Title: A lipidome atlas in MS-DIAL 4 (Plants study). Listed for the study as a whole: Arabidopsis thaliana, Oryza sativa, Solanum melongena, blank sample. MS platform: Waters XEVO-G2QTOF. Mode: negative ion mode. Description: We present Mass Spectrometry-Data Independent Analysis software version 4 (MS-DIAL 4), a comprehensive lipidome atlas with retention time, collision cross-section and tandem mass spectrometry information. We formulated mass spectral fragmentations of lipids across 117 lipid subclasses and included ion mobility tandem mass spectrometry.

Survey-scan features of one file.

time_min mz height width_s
7.68 1427.0052 3.0e2 4
7.68 698.4823 2.8e2 2
7.68 924.7518 5.1e2 2
7.68 110.0381 2.6e2 1
7.69 693.4468 6.3e2 3
7.69 231.9270 3.1e2 4
7.69 725.4972 2.6e2 3
7.69 159.9769 5.4e2 3
7.69 257.8197 4.8e2 2
7.70 670.4528 4.0e2 4
7.70 693.4557 5.4e2 3
7.70 134.0359 4.9e2 2
7.70 951.5141 4.7e2 1
7.70 197.8059 3.8e2 3
7.70 146.9641 2.4e2 2
7.71 696.4704 6.4e2 7
7.71 697.4849 6.2e2 10
7.71 956.7678 4.3e2 2
7.72 150.0667 3.9e2 6
7.72 673.4768 3.8e2 4
7.73 224.8967 3.8e2 2
7.73 139.0519 3.0e2 1
7.73 142.8791 2.6e2 4
7.74 144.8807 4.1e2 8
7.74 955.7801 4.7e2 3
7.74 1449.9729 2.5e2 7
7.74 137.0349 2.5e2 4
7.75 693.4516 5.5e2 4
7.75 957.7786 5.2e2 2
7.75 231.9338 3.2e2 2
7.75 939.5513 2.6e2 2
7.76 245.9476 3.3e2 4
7.76 121.0393 2.6e2 3
7.76 669.4671 4.6e2 2
7.76 187.9455 4.0e2 3
7.77 1116.8897 3.4e2 2
7.77 746.5928 2.6e2 2
7.77 589.5588 3.9e2 2
7.77 116.9298 3.7e2 1
7.77 195.8113 3.3e2 4
7.77 148.0512 3.2e2 4
7.78 197.8092 6.2e2 2
7.78 112.9870 3.2e2 3
7.78 106.0427 2.8e2 1
7.78 156.9803 2.4e2 5
7.78 960.7572 5.1e2 5
7.78 961.7389 3.5e2 5
7.78 698.4939 3.4e2 2
7.78 951.5296 3.0e2 2
7.79 137.0093 4.3e2 2
7.79 130.0424 2.7e2 4
7.79 616.5792 4.9e2 4
7.79 669.4537 7.3e2 3
7.80 961.7530 3.0e2 3
7.80 124.0524 6.3e2 5
7.80 174.9545 3.0e2 2
7.81 971.7885 6.6e2 4
7.81 159.9736 6.5e2 3
7.81 574.5244 4.0e2 4
7.81 144.8808 6.2e2 3
7.81 219.8456 4.8e2 2
7.81 589.5615 2.8e2 2
7.82 699.5048 3.8e2 2
7.82 959.7497 7.5e2 4
7.82 106.0398 4.2e2 3
7.82 601.5621 4.0e2 2
7.82 732.4533 2.5e2 4
7.83 144.9232 6.1e2 2
7.83 1067.8407 4.2e2 3
7.83 101.9386 3.8e2 1
7.83 102.9320 3.0e2 2
7.83 257.8248 2.7e2 2
7.83 948.7524 2.6e2 3
7.83 957.7773 7.2e2 6
7.83 101.9327 6.3e2 4
7.83 124.0497 5.0e2 3
7.83 377.2715 2.7e2 3
7.83 138.0682 2.5e2 1
7.84 957.7911 7.9e2 2
7.84 138.0245 3.0e2 3
7.84 758.4605 2.9e2 2
7.84 958.7810 7.5e2 4
7.84 112.9997 3.1e2 3
7.84 952.5170 4.7e2 3
7.84 697.4886 4.3e2 2
7.84 951.5063 3.6e2 2
7.84 136.0541 2.9e2 4
7.84 120.0560 2.7e2 4
7.84 224.9018 2.6e2 3
7.85 116.9235 5.1e2 1
7.85 197.8079 4.2e2 2
7.85 574.5368 3.0e2 3
7.85 589.5512 4.8e2 1
7.85 123.0551 4.5e2 10
7.85 159.9732 4.1e2 3
7.85 137.0318 2.5e2 2
7.86 693.4516 5.1e2 5
7.86 535.5455 5.1e2 3
7.86 159.9768 4.9e2 4
7.86 122.0347 4.1e2 1
7.86 255.8231 4.8e2 8
7.87 819.5474 4.2e2 2
7.87 951.5253 4.1e2 1
7.87 257.8218 3.7e2 2
7.87 485.2870 2.5e2 2
7.87 106.0427 4.2e2 2
7.87 120.0189 2.5e2 2
7.87 121.0397 2.4e2 2
7.87 862.6871 6.4e2 2
7.87 954.5268 2.7e2 4
7.88 863.7051 3.4e2 2
7.88 102.9295 4.9e2 1
7.89 197.8116 3.0e2 2
7.89 142.8836 4.2e2 1
7.89 574.5271 3.7e2 5
7.89 150.0667 3.7e2 4
7.89 181.9376 2.8e2 1
7.89 756.4369 2.5e2 1
7.89 959.7675 2.6e2 2
7.90 127.0505 3.6e2 2
7.90 696.4666 3.2e2 2
7.90 1093.8631 3.2e2 3
7.90 148.0518 3.0e2 2
7.90 144.9250 2.7e2 8
7.90 536.5491 2.6e2 4
7.90 110.0409 2.4e2 6
7.90 669.4539 6.0e2 8
7.90 231.9345 4.6e2 1
7.91 136.0507 6.5e2 4
7.91 672.4684 5.2e2 6
7.91 197.8083 4.4e2 6
7.91 535.5522 4.2e2 5
7.91 101.9310 3.2e2 3
7.91 315.8285 2.6e2 3
7.91 146.9655 3.2e2 4
7.91 960.7537 2.6e2 5
7.91 199.8095 2.4e2 4
7.92 195.8099 4.3e2 8
7.92 1094.8543 4.0e2 3
7.92 137.0118 3.7e2 7
7.92 113.0356 2.5e2 6
7.93 573.5293 6.2e2 9
7.93 970.7851 5.4e2 5
7.93 138.0678 3.2e2 3
7.94 984.8077 2.6e2 4
7.95 224.8997 3.1e2 4
7.95 320.7181 2.4e2 4
7.96 819.5425 3.6e2 3
7.96 219.8459 3.5e2 6
7.96 954.5129 3.3e2 6
7.96 137.0349 3.2e2 5
7.96 670.4608 2.4e2 3
7.97 696.4648 3.6e2 4
7.98 187.9411 3.8e2 3
7.98 112.9971 3.2e2 3
7.98 699.4888 3.0e2 5
7.98 120.0564 2.5e2 3
7.99 972.7846 7.2e2 2
7.99 199.8030 3.1e2 6
8.00 130.0375 3.2e2 3
8.00 159.8927 2.8e2 4
8.00 101.9318 4.6e2 2
8.00 257.8201 3.2e2 7
8.01 156.9802 4.2e2 5
8.01 697.4804 3.6e2 2
8.02 750.6208 4.1e2 2
8.02 1118.8842 6.4e2 3
8.02 983.7954 4.4e2 4
8.02 694.4538 2.5e2 2
8.03 1117.8863 7.0e2 4
8.03 231.9283 5.8e2 2
8.03 195.8140 3.8e2 3
8.03 123.0538 3.0e2 4
8.03 125.0351 2.9e2 5
8.04 144.9230 3.2e2 6
8.04 245.9509 2.8e2 6
8.04 962.7732 3.7e2 2
8.04 1119.8987 3.0e2 6
8.04 984.7996 2.9e2 4
8.04 1018.8391 2.9e2 3
8.05 756.4608 2.5e2 1
8.05 144.8785 4.4e2 4
8.05 142.8832 3.3e2 2
8.05 320.7186 2.5e2 2
8.06 834.5643 6.7e2 3
8.06 962.7686 4.9e2 6
8.06 693.4538 3.9e2 4
8.06 988.7706 3.6e2 3
8.07 137.0102 2.6e2 1
8.07 835.5708 3.9e2 1
8.07 573.5380 3.6e2 3
8.07 699.4876 2.9e2 2
8.07 231.9309 4.7e2 2
8.07 952.5302 2.7e2 2
8.08 697.4891 4.1e2 3
8.08 672.4665 5.2e2 2
8.08 669.4478 5.0e2 2
8.08 963.7563 5.0e2 2
8.08 159.9790 3.8e2 2
8.08 983.7963 3.6e2 3
8.08 953.5178 3.0e2 4
8.09 106.0400 4.8e2 5
8.09 834.5803 2.7e2 3
8.09 101.9349 5.1e2 2
8.09 127.0475 2.9e2 3
8.09 988.7883 2.7e2 2
8.10 951.5181 7.6e2 3
8.10 146.9656 4.0e2 2
8.10 136.0535 3.8e2 3
8.10 197.8119 2.8e2 3
8.11 257.8199 3.7e2 5
8.11 123.0567 3.7e2 6
8.11 989.7886 3.2e2 1
8.11 694.4575 3.3e2 4
8.11 195.8096 3.1e2 2
8.12 953.5354 3.3e2 3
8.12 573.5283 3.9e2 1
8.12 734.4558 2.9e2 2
8.12 322.7200 3.2e2 2
8.12 125.0344 2.6e2 5
8.13 159.9763 5.1e2 3
8.13 187.9431 4.9e2 7
8.13 124.0522 6.0e2 6
8.13 158.8921 3.0e2 2
8.14 110.0336 4.1e2 2
8.14 322.7145 3.1e2 3
8.15 136.0496 4.4e2 5
8.15 485.2763 2.6e2 2
8.15 159.8906 2.5e2 1
8.16 971.8029 3.3e2 2
8.16 672.4666 3.9e2 5
8.16 142.8833 3.5e2 5
8.17 197.8098 4.3e2 4
8.17 697.4864 4.4e2 7
8.17 127.0522 2.8e2 3
8.17 113.0353 2.4e2 3
8.18 693.4461 5.4e2 2
8.18 670.4557 3.0e2 6
8.18 168.9872 2.5e2 1
8.18 671.4731 7.7e2 1
8.18 954.5260 3.3e2 4
8.18 112.9999 2.5e2 3
8.18 160.9772 2.8e2 2
8.19 101.9333 4.1e2 4
8.19 162.8934 3.5e2 2
8.19 257.8171 2.8e2 5
8.20 231.9312 4.1e2 3
8.20 195.8125 3.0e2 4
8.20 819.5364 3.3e2 1
8.20 243.9525 2.8e2 2
8.21 219.8404 2.9e2 1
8.21 573.5275 5.1e2 5
8.21 574.5367 3.2e2 3
8.21 107.0245 3.1e2 4
8.22 953.5297 6.6e2 3
8.22 669.4467 3.8e2 2
8.23 123.0565 5.8e2 4
8.23 985.8163 5.6e2 5
8.23 697.4728 5.9e2 2
8.23 134.0330 3.2e2 2
8.23 255.8209 3.0e2 3
8.23 156.9763 2.6e2 3
8.23 998.7962 2.6e2 3
8.23 144.9259 3.6e2 3
8.24 159.9769 5.8e2 9
8.24 672.4742 3.9e2 4
8.24 986.8316 3.6e2 2
8.25 101.9353 4.8e2 2
8.25 997.8101 3.8e2 7
8.25 221.8396 2.8e2 3
8.26 819.5325 4.1e2 3
8.26 693.4567 5.0e2 4
8.27 672.4812 4.6e2 2
8.27 940.5408 4.0e2 2
8.27 110.0343 2.9e2 4
8.27 130.9941 2.9e2 2
8.27 125.0369 2.7e2 2
8.27 195.8097 3.7e2 1
8.28 137.0370 2.5e2 5
8.28 255.8168 3.1e2 3
8.28 197.8078 2.6e2 2
8.29 939.5354 6.9e2 2
8.29 219.8453 3.3e2 4
8.29 739.4616 2.7e2 1
8.29 953.5128 3.5e2 2
8.30 144.8806 4.7e2 14
8.30 101.9329 4.2e2 3
8.30 144.9256 3.1e2 3
8.30 998.8088 2.4e2 2
8.30 672.4673 4.4e2 3
8.30 159.9736 4.0e2 2
8.30 106.0378 3.6e2 2
8.31 417.8931 3.7e2 2
8.31 182.8378 2.6e2 2
8.31 257.8214 2.8e2 3
8.32 136.0511 4.4e2 8
8.32 134.0345 3.5e2 3
8.32 127.0459 3.2e2 2
8.32 150.0663 3.8e2 3
8.33 127.0500 3.5e2 3
8.33 322.7195 3.1e2 2
8.33 697.4754 4.5e2 4
8.33 985.8035 3.5e2 3
8.34 255.8234 3.3e2 2
8.34 696.4761 3.7e2 3
8.34 673.4850 3.4e2 3
8.35 159.9784 4.3e2 2
8.35 156.9795 2.9e2 3
8.35 819.5272 2.6e2 1
8.35 187.9443 5.5e2 5
8.35 574.5307 3.3e2 1
8.36 669.4587 5.9e2 9
8.36 672.4654 5.6e2 4
8.36 142.8803 3.0e2 4
8.36 699.4735 4.3e2 1
8.38 231.9335 4.3e2 5
8.38 696.4680 3.4e2 6
8.38 694.4619 4.6e2 2
8.38 123.0571 4.4e2 3
8.38 951.5085 2.5e2 2
8.38 110.0388 3.6e2 3
8.39 124.0518 7.2e2 6
8.39 257.8226 3.3e2 1
8.39 201.9552 2.8e2 2
8.39 137.0366 3.5e2 1
8.39 187.9404 2.9e2 2
8.40 144.9226 3.6e2 6
8.40 573.5226 3.4e2 3
8.41 938.5516 3.6e2 2
8.42 136.0512 4.4e2 3
8.42 142.8832 3.7e2 1
8.42 672.4700 5.0e2 4
8.42 320.7173 2.6e2 5
8.43 669.4565 6.6e2 7
8.43 144.8830 3.6e2 3
8.43 257.8186 3.2e2 4
8.44 696.4782 5.9e2 2
8.44 999.8173 2.6e2 3
8.44 297.8641 2.5e2 2
8.44 219.8419 2.8e2 4
8.45 148.0518 2.7e2 3
8.45 159.9779 4.4e2 3
8.46 255.8215 4.1e2 3
8.46 101.9354 3.4e2 2
8.46 573.5288 3.3e2 3
8.46 952.5180 7.2e2 2
8.46 999.8319 5.9e2 1
8.46 243.9493 3.9e2 2
8.46 137.0329 3.3e2 3
8.47 127.0515 4.0e2 4
8.47 673.4667 3.0e2 2
8.48 102.9318 3.3e2 3
8.48 144.8817 4.7e2 1
8.48 130.0394 3.1e2 2
8.49 134.0365 2.5e2 3
8.49 219.8455 3.5e2 3
8.49 697.4787 3.7e2 7
8.49 820.5339 2.8e2 2
8.50 159.8915 2.7e2 2
8.51 318.7153 3.8e2 1
8.51 696.4660 4.4e2 3
8.51 672.4751 4.1e2 4
8.51 951.5118 3.6e2 2
8.52 150.0689 2.6e2 3
8.52 999.8235 4.2e2 5
8.52 125.0332 3.0e2 2
8.52 245.9533 2.7e2 3
8.53 672.4645 4.7e2 6
8.53 136.0504 3.6e2 1
8.53 669.4504 6.5e2 16
8.53 106.0398 4.4e2 9
8.54 146.9637 3.1e2 2
8.55 952.5134 4.0e2 2
8.55 245.9468 3.9e2 2
8.55 1000.8332 3.8e2 4
8.55 146.9681 2.8e2 2
8.56 219.8435 2.8e2 3
8.56 195.8101 2.8e2 2
8.56 201.9547 2.6e2 3
8.56 938.5431 4.8e2 8
8.56 697.4689 3.6e2 2
8.56 231.9315 3.5e2 2
8.56 137.0085 2.7e2 2
8.57 113.0011 3.1e2 2
8.57 148.0513 3.4e2 3
8.57 200.8528 2.6e2 2
8.58 142.8818 4.0e2 2
8.58 101.9315 4.4e2 2
8.58 127.0481 2.5e2 2
8.59 130.9920 3.1e2 3
8.59 110.0379 3.3e2 5
8.60 156.9829 3.6e2 2
8.60 939.5365 2.5e2 2
8.60 134.0358 3.6e2 6
8.60 699.4995 2.8e2 3
8.62 200.8608 3.1e2 3
8.63 197.8050 3.0e2 2
8.63 573.5280 3.1e2 4
8.64 219.8479 3.1e2 2
8.64 819.5301 6.4e2 2
